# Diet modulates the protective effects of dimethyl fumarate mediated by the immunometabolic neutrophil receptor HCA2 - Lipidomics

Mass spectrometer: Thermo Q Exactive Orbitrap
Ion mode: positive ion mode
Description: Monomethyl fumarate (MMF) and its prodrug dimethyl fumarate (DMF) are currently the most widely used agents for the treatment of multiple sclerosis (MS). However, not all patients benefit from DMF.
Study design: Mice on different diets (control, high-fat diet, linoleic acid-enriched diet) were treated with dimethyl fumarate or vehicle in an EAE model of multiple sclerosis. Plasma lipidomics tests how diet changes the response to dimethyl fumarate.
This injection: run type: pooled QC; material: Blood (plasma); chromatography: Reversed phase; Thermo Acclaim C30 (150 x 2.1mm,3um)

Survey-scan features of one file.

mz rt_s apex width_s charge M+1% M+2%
952.831 1258 2.0e8 14 1 68 -
978.847 1258 4.5e7 17 1 69 -
914.816 1258 3.3e7 14 1 59 -
957.787 1258 2.8e7 14 1 65 22
714.618 1261 6.6e8 11 1 55 14
1578.341 1261 1.9e7 11 1 116 -
697.591 1261 1.4e7 8 1 60 -
1604.354 1261 1.0e7 11 1 108 66
1285.147 1261 9.8e6 8 - - -
876.802 1264 4.3e9 13 1 61 20
577.519 1264 5.9e8 13 1 40 9
603.534 1264 3.8e8 13 1 44 10
881.756 1264 2.5e8 13 1 63 18
907.771 1264 1.3e8 16 1 62 -
1735.569 1264 1.1e8 11 1 118 -
1573.386 1264 2.1e7 11 1 111 -
859.775 1264 1.4e7 11 1 79 33
902.724 1264 1.2e7 17 - - -
902.816 1267 1.6e9 13 1 64 22
850.787 1267 1.2e9 11 1 60 18
928.831 1267 3.1e8 13 1 64 -
824.770 1267 1.3e8 13 1 59 16
551.503 1267 8.5e7 11 1 37 9
1740.523 1267 8.0e7 17 1 121 70
855.742 1267 6.7e7 11 1 59 15
1709.554 1267 5.3e7 8 1 129 -
1761.584 1267 5.2e7 17 1 117 -
1714.508 1267 4.3e7 11 1 111 70
1766.538 1267 3.9e7 13 1 129 81
1787.600 1267 1.8e7 11 - - -
629.550 1267 1.6e7 13 1 42 -
1792.552 1267 1.5e7 14 1 115 -
954.847 1269 6.6e7 13 1 67 -
664.603 1269 5.1e7 11 - - -
933.786 1269 2.4e7 16 1 64 -
1528.325 1269 1.1e7 11 - - -
829.726 1269 9.7e6 16 1 56 -
1337.188 1272 5.3e7 8 1 102 51
980.859 1272 1.0e7 33 1 64 -
690.619 1274 1.9e9 14 1 52 13
369.351 1274 1.5e9 14 1 30 4
1363.205 1274 1.5e9 11 1 104 54
890.817 1274 6.2e7 14 1 63 19
2035.786 1274 4.8e7 8 1 142 -
1041.936 1274 3.5e7 8 - - -
864.801 1274 3.0e7 14 1 55 19
1043.943 1274 1.1e7 8 - - -
287.273 1274 9.5e6 16 - - -
695.573 1277 3.6e8 14 1 50 13
1368.156 1277 8.7e7 14 1 112 56
916.832 1277 2.4e7 14 1 66 -
2040.737 1277 1.4e7 11 1 134 109
838.786 1277 1.1e7 14 1 57 18
1389.218 1280 7.3e7 8 1 105 58
942.849 1280 1.1e7 11 1 66 -
904.833 1283 7.5e8 11 1 63 22
878.818 1283 5.1e8 8 1 60 18
930.848 1283 2.5e8 11 1 65 23
716.634 1283 1.5e8 11 1 55 15
909.787 1283 9.2e7 11 1 60 22
605.550 1283 6.8e7 11 1 44 -
883.772 1283 6.0e7 8 1 62 17
721.589 1283 4.9e7 11 1 55 -
704.634 1283 4.4e7 8 1 49 15
383.367 1283 3.0e7 11 1 28 -
935.803 1283 3.0e7 11 1 64 -
631.566 1283 2.6e7 11 1 44 -
709.589 1283 1.9e7 8 - - -
1582.372 1283 1.1e7 8 1 115 -
852.801 1285 8.1e7 11 1 57 18
1313.188 1285 6.0e7 11 1 99 -
956.863 1285 4.0e7 17 1 65 -
579.535 1285 2.6e7 14 1 42 10
1327.202 1285 1.8e7 17 - - -
675.606 1285 1.4e7 11 1 57 10
857.756 1285 1.1e7 11 1 58 -
982.878 1285 1.1e7 11 1 59 -
1289.189 1288 4.3e8 11 1 96 48
1937.771 1288 6.4e7 11 1 138 -
1339.202 1288 2.4e7 14 1 96 -
1294.144 1288 2.0e7 14 1 110 50
1273.166 1288 1.0e7 11 1 52 18
369.351 1291 1.6e9 11 1 30 4
666.619 1291 1.4e9 11 1 50 13
1315.205 1291 1.3e9 11 1 99 50
671.573 1291 1.8e8 14 1 51 -
1017.936 1291 9.9e7 11 1 81 31
1963.786 1291 9.3e7 11 1 157 -
1911.755 1291 4.1e7 11 1 151 107
1237.156 1291 2.6e7 8 1 74 43
1299.180 1291 2.2e7 11 - - -
649.592 1291 1.9e7 11 1 43 -
1968.734 1291 1.5e7 14 1 154 -
287.273 1291 1.1e7 14 1 19 -
1860.726 1291 1.1e7 8 1 79 -
1341.218 1294 2.4e8 14 1 102 50
692.634 1294 2.0e8 14 1 52 13
1320.157 1294 7.2e7 14 1 93 46
1989.799 1294 2.0e7 11 1 123 -
918.848 1294 9.6e6 16 1 80 -
